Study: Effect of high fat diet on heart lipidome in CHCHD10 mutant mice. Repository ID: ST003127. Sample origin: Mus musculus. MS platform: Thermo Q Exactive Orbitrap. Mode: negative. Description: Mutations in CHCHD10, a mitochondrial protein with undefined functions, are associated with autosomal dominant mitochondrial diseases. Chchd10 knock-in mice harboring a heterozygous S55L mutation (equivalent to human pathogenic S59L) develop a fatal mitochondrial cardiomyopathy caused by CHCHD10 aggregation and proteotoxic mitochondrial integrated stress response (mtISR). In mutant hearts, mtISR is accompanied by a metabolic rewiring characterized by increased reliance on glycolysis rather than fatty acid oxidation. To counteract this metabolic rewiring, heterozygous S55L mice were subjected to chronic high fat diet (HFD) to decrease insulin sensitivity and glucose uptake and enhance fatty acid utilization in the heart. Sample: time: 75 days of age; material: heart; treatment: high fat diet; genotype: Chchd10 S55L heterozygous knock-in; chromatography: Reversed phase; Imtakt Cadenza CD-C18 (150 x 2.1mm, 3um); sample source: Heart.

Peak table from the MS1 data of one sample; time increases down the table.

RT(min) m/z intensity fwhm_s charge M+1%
5.47 630.237 1.6e5 8 1 33
5.47 584.239 1.3e5 7 - -
5.47 558.237 8.6e4 9 - -
5.47 620.261 8.3e4 6 1 35
5.47 698.224 7.9e4 6 - -
5.47 616.326 6.7e4 7 - -
5.47 652.227 5.9e4 7 - -
5.47 601.230 5.7e4 9 - -
5.47 704.242 5.6e4 6 - -
5.51 512.359 9.5e4 11 1 27
5.51 367.216 8.2e4 7 - -
5.53 267.197 3.5e5 7 1 21
5.53 637.330 1.7e5 7 1 27
5.53 323.259 1.1e5 11 1 16
5.55 653.302 5.4e5 6 1 36
5.55 606.237 1.2e5 8 1 29
5.55 560.239 1.1e5 8 - -
5.55 596.238 1.0e5 9 - -
5.55 566.313 8.6e4 6 - -
5.55 221.155 6.1e4 26 - -
5.55 999.546 5.6e4 5 1 78
5.57 995.611 5.9e5 6 1 59
5.57 561.257 3.3e5 8 1 21
5.57 1063.599 1.7e5 6 1 48
5.57 953.565 1.6e5 6 1 49
5.57 556.299 1.6e5 8 1 24
5.57 574.256 1.5e5 8 1 33
5.57 977.564 1.1e5 7 1 51
5.57 975.547 8.8e4 6 1 39
5.57 717.297 8.3e4 9 - -
5.57 387.215 8.3e4 7 - -
5.57 639.279 7.2e4 9 - -
5.57 576.203 6.1e4 5 - -
5.57 301.217 6.0e4 6 - -
5.57 838.560 5.5e4 5 - -
5.57 1080.586 5.4e4 6 1 94
5.57 591.288 5.2e4 9 - -
5.58 1083.664 4.2e5 6 1 63
5.58 612.253 1.8e5 8 1 39
5.58 1151.651 1.6e5 6 1 42
5.58 235.926 1.2e5 7 - -
5.58 534.237 7.8e4 8 - -
5.58 1100.653 7.7e4 7 1 68
5.58 643.341 7.7e4 6 - -
5.58 1046.630 6.6e4 5 - -
5.58 522.284 6.6e4 8 - -
5.58 830.502 5.9e4 7 - -
5.58 1131.588 5.4e4 5 1 63
5.58 628.228 5.2e4 7 - -
5.58 690.276 5.2e4 20 - -
5.58 207.139 4.9e4 34 - -
5.58 1003.574 4.9e4 13 - -
5.60 483.273 2.8e5 6 - -
5.60 622.288 1.1e5 9 1 34
5.60 594.282 1.1e5 8 - -
5.60 415.225 9.6e4 7 1 22
5.60 461.268 7.9e4 11 - -
5.60 630.342 7.7e4 8 - -
5.60 411.242 7.7e4 6 - -
5.60 674.224 6.6e4 9 1 22
5.60 650.313 5.3e4 7 - -
5.60 496.268 4.9e4 7 - -
5.64 528.273 3.8e5 7 1 26
5.64 567.288 1.9e5 8 1 28
5.64 858.533 7.9e4 7 1 48
5.64 546.287 5.8e4 7 - -
5.66 526.315 1.2e5 8 1 29
5.66 520.270 1.1e5 8 1 27
5.68 407.188 1.3e5 20 1 25
5.68 424.178 1.0e5 20 1 25
5.70 362.237 4.5e5 7 1 16
5.70 658.335 2.2e5 7 1 40
5.70 801.985 2.2e5 6 1 19
5.70 623.320 1.6e5 8 1 41
5.70 559.305 9.0e4 7 - -
5.70 665.293 7.3e4 8 - -
5.70 530.324 6.6e4 7 - -
5.70 726.323 5.6e4 7 1 28
5.70 642.319 5.5e4 11 - -
5.70 580.319 5.4e4 8 - -
5.72 606.342 2.5e5 7 1 49
5.72 682.335 1.5e5 8 1 43
5.72 631.337 9.2e4 8 - -
5.72 784.995 7.7e4 7 - -
5.74 629.247 6.8e4 8 - -
5.74 953.566 5.4e4 7 - -
5.74 628.228 5.2e4 7 - -
5.76 577.277 2.4e5 8 1 26
5.76 640.363 1.1e5 8 1 36
5.76 504.274 1.1e5 7 1 21
5.76 337.206 8.8e4 7 1 18
5.76 594.266 7.4e4 7 1 35
5.76 529.332 5.0e4 7 - -
5.78 643.320 1.9e5 8 1 30
5.78 554.287 1.2e5 7 1 28
5.78 645.264 6.8e4 8 - -
5.78 307.195 5.8e4 7 - -
5.80 593.304 1.5e5 11 1 33
5.80 568.250 1.4e5 7 1 21
5.80 250.145 9.6e4 10 - -
